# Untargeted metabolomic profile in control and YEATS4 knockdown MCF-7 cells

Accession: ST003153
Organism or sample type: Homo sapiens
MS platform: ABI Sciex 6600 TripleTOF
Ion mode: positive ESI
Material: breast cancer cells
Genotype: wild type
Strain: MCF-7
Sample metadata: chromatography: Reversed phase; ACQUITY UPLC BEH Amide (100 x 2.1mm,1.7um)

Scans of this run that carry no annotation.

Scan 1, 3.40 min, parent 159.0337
[54.9884, 16] [71.0524, 6] [71.9531, 9]
[76.9300, 9] [82.0414, 6] [94.0395, 9]
[98.9762, 100] [110.0347, 17] [119.0393, 16]
[137.0491, 40]

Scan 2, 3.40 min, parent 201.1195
[54.9853, 27] [71.9531, 14] [81.0578, 14]
[82.9988, 21] [85.0315, 14] [97.0824, 27]
[98.9775, 100] [99.9812, 39] [101.9511, 14]
[128.9671, 14]

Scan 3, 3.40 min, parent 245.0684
[58.0640, 3] [68.0486, 7] [80.0500, 19]
[84.0520, 3] [98.9775, 7] [102.9725, 17]
[108.0492, 7] [114.0421, 19] [142.0360, 100]
[170.0326, 7]

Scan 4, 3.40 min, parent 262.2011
[60.0827, 12] [80.0512, 8] [85.0302, 100]
[86.0336, 63] [87.0350, 34] [102.9739, 8]
[142.0394, 8] [157.8631, 8] [170.0344, 8]
[262.2007, 12]

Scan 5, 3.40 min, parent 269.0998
[137.0508, 100]

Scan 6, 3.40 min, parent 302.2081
[84.0830, 3] [102.0945, 30] [119.0378, 2]
[123.1202, 11] [137.0508, 100] [302.2041, 3]

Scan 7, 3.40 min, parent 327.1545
[42.0341, 7] [59.0620, 100] [98.9859, 3]
[137.0491, 6]

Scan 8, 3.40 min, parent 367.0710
[48.9772, 4] [59.0609, 70] [98.9845, 15]
[99.0964, 25] [119.9241, 8] [137.0475, 32]
[174.9979, 29] [176.1543, 8] [235.0216, 100]
[244.1620, 12]

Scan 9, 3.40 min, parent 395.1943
[85.0769, 6] [110.0745, 4] [127.1018, 100]

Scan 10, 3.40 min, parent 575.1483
[85.0782, 2] [110.0745, 2] [127.1034, 17]
[175.0072, 7] [307.0558, 100] [470.9354, 3]

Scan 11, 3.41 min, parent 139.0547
[41.0072, 13] [51.0433, 15] [55.0187, 15]
[56.9672, 100] [66.0315, 15] [71.0713, 15]
[83.0424, 15] [95.0219, 15] [120.0257, 15]
[130.1012, 15]

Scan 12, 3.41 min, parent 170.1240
[40.9344, 17] [56.9662, 34] [58.0682, 51]
[59.0609, 17] [68.0555, 34] [70.0655, 51]
[83.0616, 34] [93.0648, 34] [102.0561, 100]
[110.0790, 51]

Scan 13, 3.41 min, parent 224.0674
[41.0460, 50] [45.0334, 50] [54.0338, 50]
[56.0534, 100] [57.0702, 100] [60.8948, 50]
[68.8870, 50] [100.9729, 100] [178.1239, 100]
[206.1250, 100]

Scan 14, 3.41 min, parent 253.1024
[46.0101, 50] [55.0645, 50] [58.0650, 50]
[70.9470, 50] [81.0730, 100] [83.0654, 50]
[93.0716, 100] [95.0904, 100] [96.0866, 50]
[124.1186, 100]

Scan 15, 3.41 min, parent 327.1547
[42.0351, 4] [59.0609, 100] [98.9901, 5]
[137.0475, 5]

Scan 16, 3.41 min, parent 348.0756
[57.0511, 7] [59.0620, 100] [96.8956, 7]
[98.9845, 27] [104.0535, 7] [114.9549, 7]
[116.9844, 7] [233.8553, 14] [242.9951, 14]
[335.2825, 14]

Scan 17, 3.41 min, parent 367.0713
[49.0678, 5] [59.0609, 9] [98.9803, 23]
[99.0950, 37] [137.0491, 80] [138.0496, 9]
[174.9923, 23] [176.1469, 9] [235.0216, 100]
[244.1686, 9]

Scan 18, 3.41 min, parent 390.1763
[63.9885, 6] [74.0992, 6] [81.0742, 6]
[98.9859, 6] [104.0793, 6] [116.0757, 6]
[122.0854, 29] [137.0491, 100] [175.0016, 12]
[235.0324, 12]

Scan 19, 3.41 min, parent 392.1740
[57.0712, 5] [71.0926, 5] [80.9553, 10]
[107.0523, 15] [108.0843, 5] [115.0634, 5]
[137.0475, 100] [149.0307, 20] [150.0292, 10]
[219.0429, 25]

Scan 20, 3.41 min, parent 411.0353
[81.0742, 25] [88.0726, 25] [99.0992, 50]
[103.0937, 25] [117.1121, 25] [125.8958, 25]
[137.0541, 100] [174.9998, 50] [219.0470, 75]
[238.0021, 75]

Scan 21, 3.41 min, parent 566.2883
[120.0843, 56] [165.1153, 22] [228.1417, 45]
[229.1277, 34] [246.1600, 22] [276.1422, 100]
[321.1375, 45] [338.1786, 22] [376.2056, 22]
[393.2261, 45]

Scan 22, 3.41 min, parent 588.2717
[109.1065, 10] [120.0858, 20] [145.9772, 10]
[213.1161, 10] [235.8324, 10] [256.8486, 10]
[276.1469, 20] [344.4227, 20] [489.2130, 20]
[588.2725, 100]

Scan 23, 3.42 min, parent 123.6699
[42.0350, 11] [52.0199, 2] [53.0405, 12]
[78.0358, 93] [79.0434, 7] [80.0524, 100]
[83.0000, 2] [106.0309, 6]

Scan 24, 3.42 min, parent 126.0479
[41.0090, 9] [53.0374, 9] [78.0358, 100]
[79.0409, 9] [80.0512, 51] [81.0552, 6]
[82.0540, 6] [84.9990, 6] [113.0028, 9]
[124.0434, 48]

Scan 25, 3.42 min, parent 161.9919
[43.0156, 25] [44.0504, 25] [57.0361, 25]
[58.0532, 25] [64.0593, 25] [80.0499, 50]
[85.0288, 100] [107.0638, 75] [117.0481, 50]
[134.0775, 100]

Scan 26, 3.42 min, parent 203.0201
[47.0087, 20] [56.9629, 20] [58.9961, 60]
[83.0000, 40] [100.0232, 100] [101.0109, 40]
[101.9751, 40] [111.0038, 40] [116.0180, 80]
[125.0141, 40]

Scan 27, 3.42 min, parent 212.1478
[45.0334, 60] [50.9169, 20] [57.0468, 60]
[69.0702, 20] [71.0594, 20] [73.0648, 20]
[89.0658, 20] [97.0643, 60] [98.0749, 100]
[212.1445, 60]

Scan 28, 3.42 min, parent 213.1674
[53.9408, 25] [56.9810, 25] [95.9529, 25]
[98.0220, 25] [98.9802, 25] [110.0685, 25]
[112.9221, 50] [113.1119, 50] [197.0997, 50]
[213.1712, 100]

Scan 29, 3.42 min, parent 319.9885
[40.9847, 20] [50.0233, 20] [51.9945, 20]
[67.0229, 20] [69.0725, 20] [98.9774, 100]
[116.0619, 20] [123.1232, 20] [127.1191, 20]
[295.9020, 40]

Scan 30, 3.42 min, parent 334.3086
[75.0457, 33] [93.0688, 33] [105.9528, 33]
[121.1104, 33] [127.9841, 33] [147.0828, 33]
[160.0298, 33] [190.9123, 100] [211.1161, 67]
[232.9340, 67]
